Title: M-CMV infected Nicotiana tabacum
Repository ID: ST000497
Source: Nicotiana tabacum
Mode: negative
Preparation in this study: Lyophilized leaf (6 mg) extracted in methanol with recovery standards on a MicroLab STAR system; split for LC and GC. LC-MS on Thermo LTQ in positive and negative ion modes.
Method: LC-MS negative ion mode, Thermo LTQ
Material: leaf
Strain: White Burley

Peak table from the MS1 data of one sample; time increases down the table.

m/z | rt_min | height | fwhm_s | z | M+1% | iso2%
390.3 | 4.47 | 7.2e2 | 5 | - | - | -
370.5 | 4.47 | 7.1e2 | 5 | - | - | -
557.7 | 4.47 | 7.0e2 | 6 | - | - | -
395.1 | 4.48 | 2.8e3 | 4 | 1 | 40 | -
251.0 | 4.48 | 2.1e3 | 3 | - | - | -
568.2 | 4.48 | 1.7e3 | 3 | - | - | -
415.4 | 4.48 | 1.3e3 | 4 | - | - | -
391.3 | 4.48 | 9.7e2 | 5 | - | - | -
475.4 | 4.48 | 8.9e2 | 4 | - | - | -
606.8 | 4.48 | 6.9e2 | 9 | - | - | -
576.7 | 4.48 | 6.8e2 | 5 | - | - | -
581.4 | 4.48 | 6.7e2 | 9 | - | - | -
395.3 | 4.49 | 2.6e3 | 2 | - | - | -
447.2 | 4.49 | 1.8e3 | 5 | 1 | 39 | -
440.4 | 4.49 | 1.5e3 | 5 | 1 | 37 | -
337.1 | 4.49 | 1.2e3 | 2 | - | - | -
657.4 | 4.49 | 9.7e2 | 4 | - | - | -
726.6 | 4.49 | 9.2e2 | 10 | 1 | 60 | -
571.4 | 4.49 | 8.6e2 | 4 | - | - | -
539.4 | 4.49 | 6.7e2 | 8 | - | - | -
307.2 | 4.50 | 3.7e3 | 2 | - | - | -
519.4 | 4.50 | 3.0e3 | 3 | 1 | 31 | -
493.3 | 4.50 | 1.6e3 | 3 | 1 | 42 | -
586.5 | 4.50 | 1.2e3 | 4 | - | - | -
886.5 | 4.50 | 1.2e3 | 3 | - | - | -
629.3 | 4.50 | 9.9e2 | 9 | - | - | -
500.2 | 4.50 | 9.3e2 | 3 | - | - | -
477.4 | 4.50 | 8.7e2 | 5 | - | - | -
536.4 | 4.50 | 8.1e2 | 6 | - | - | -
407.2 | 4.50 | 7.3e2 | 3 | - | - | -
541.2 | 4.50 | 7.2e2 | 9 | - | - | -
533.4 | 4.50 | 6.7e2 | 7 | - | - | -
703.4 | 4.50 | 6.7e2 | 3 | - | - | -
435.3 | 4.50 | 3.1e3 | 2 | - | - | -
573.5 | 4.50 | 2.1e3 | 2 | - | - | -
334.6 | 4.50 | 2.0e3 | 10 | - | - | -
421.3 | 4.50 | 1.8e3 | 3 | - | - | -
499.2 | 4.50 | 1.7e3 | 4 | - | - | -
801.3 | 4.50 | 1.6e3 | 4 | - | - | -
275.2 | 4.50 | 1.1e3 | 2 | - | - | -
400.8 | 4.50 | 1.1e3 | 3 | - | - | -
455.3 | 4.50 | 8.1e2 | 8 | - | - | -
575.5 | 4.50 | 7.4e2 | 9 | - | - | -
327.2 | 4.51 | 3.6e3 | 2 | - | - | -
469.4 | 4.51 | 1.8e3 | 5 | 1 | 33 | -
642.2 | 4.51 | 1.1e3 | 4 | - | - | -
497.3 | 4.51 | 9.9e2 | 9 | - | - | -
388.7 | 4.51 | 9.2e2 | 6 | - | - | -
303.3 | 4.51 | 8.0e2 | 7 | - | - | -
733.3 | 4.51 | 7.5e2 | 6 | - | - | -
423.3 | 4.51 | 7.0e2 | 7 | - | - | -
689.0 | 4.51 | 7.0e2 | 7 | - | - | -
409.4 | 4.52 | 3.0e3 | 3 | 1 | 41 | 24
371.1 | 4.52 | 1.4e3 | 3 | - | - | -
236.6 | 4.52 | 1.2e3 | 15 | - | - | -
713.2 | 4.52 | 1.1e3 | 2 | 1 | 67 | -
434.6 | 4.52 | 1.0e3 | 5 | - | - | -
314.4 | 4.52 | 1.0e3 | 6 | - | - | -
725.6 | 4.52 | 1.0e3 | 3 | - | - | -
377.3 | 4.52 | 9.5e2 | 6 | - | - | -
479.2 | 4.52 | 9.3e2 | 2 | - | - | -
438.3 | 4.52 | 7.4e2 | 5 | - | - | -
644.5 | 4.52 | 6.9e2 | 14 | - | - | -
546.9 | 4.53 | 1.1e3 | 4 | - | - | -
393.0 | 4.53 | 9.1e2 | 3 | - | - | -
653.1 | 4.53 | 7.8e2 | 2 | - | - | -
706.6 | 4.53 | 7.8e2 | 4 | - | - | -
364.2 | 4.53 | 7.3e2 | 3 | - | - | -
265.0 | 4.54 | 1.4e3 | 8 | - | - | -
373.1 | 4.54 | 1.2e3 | 8 | - | - | -
461.3 | 4.54 | 8.9e2 | 6 | - | - | -
476.7 | 4.54 | 8.0e2 | 10 | - | - | -
584.5 | 4.54 | 7.2e2 | 5 | - | - | -
614.1 | 4.54 | 6.8e2 | 3 | - | - | -
321.3 | 4.54 | 2.3e3 | 2 | - | - | -
344.3 | 4.54 | 9.2e2 | 5 | - | - | -
627.3 | 4.54 | 7.7e2 | 6 | - | - | -
309.3 | 4.55 | 5.1e3 | 4 | - | - | -
319.4 | 4.55 | 2.4e3 | 2 | - | - | -
343.2 | 4.55 | 2.2e3 | 4 | - | - | -
361.1 | 4.55 | 1.9e3 | 2 | 1 | 36 | -
405.2 | 4.55 | 1.2e3 | 2 | - | - | -
482.5 | 4.55 | 1.2e3 | 5 | - | - | -
320.3 | 4.55 | 1.0e3 | 3 | - | - | -
308.4 | 4.55 | 9.1e2 | 7 | - | - | -
481.3 | 4.55 | 8.7e2 | 13 | - | - | -
739.5 | 4.55 | 8.6e2 | 6 | - | - | -
645.5 | 4.55 | 8.5e2 | 11 | - | - | -
655.1 | 4.55 | 8.0e2 | 4 | - | - | -
429.0 | 4.55 | 7.7e2 | 12 | - | - | -
366.8 | 4.55 | 7.4e2 | 3 | - | - | -
386.7 | 4.55 | 7.0e2 | 6 | - | - | -
426.7 | 4.55 | 6.7e2 | 6 | - | - | -
307.2 | 4.56 | 2.4e3 | 2 | - | - | -
738.4 | 4.56 | 9.4e2 | 3 | - | - | -
793.4 | 4.56 | 8.1e2 | 3 | - | - | -
388.2 | 4.56 | 7.5e2 | 3 | - | - | -
364.6 | 4.56 | 6.9e2 | 4 | - | - | -
323.2 | 4.57 | 2.1e3 | 2 | - | - | -
324.4 | 4.57 | 1.4e3 | 4 | - | - | -
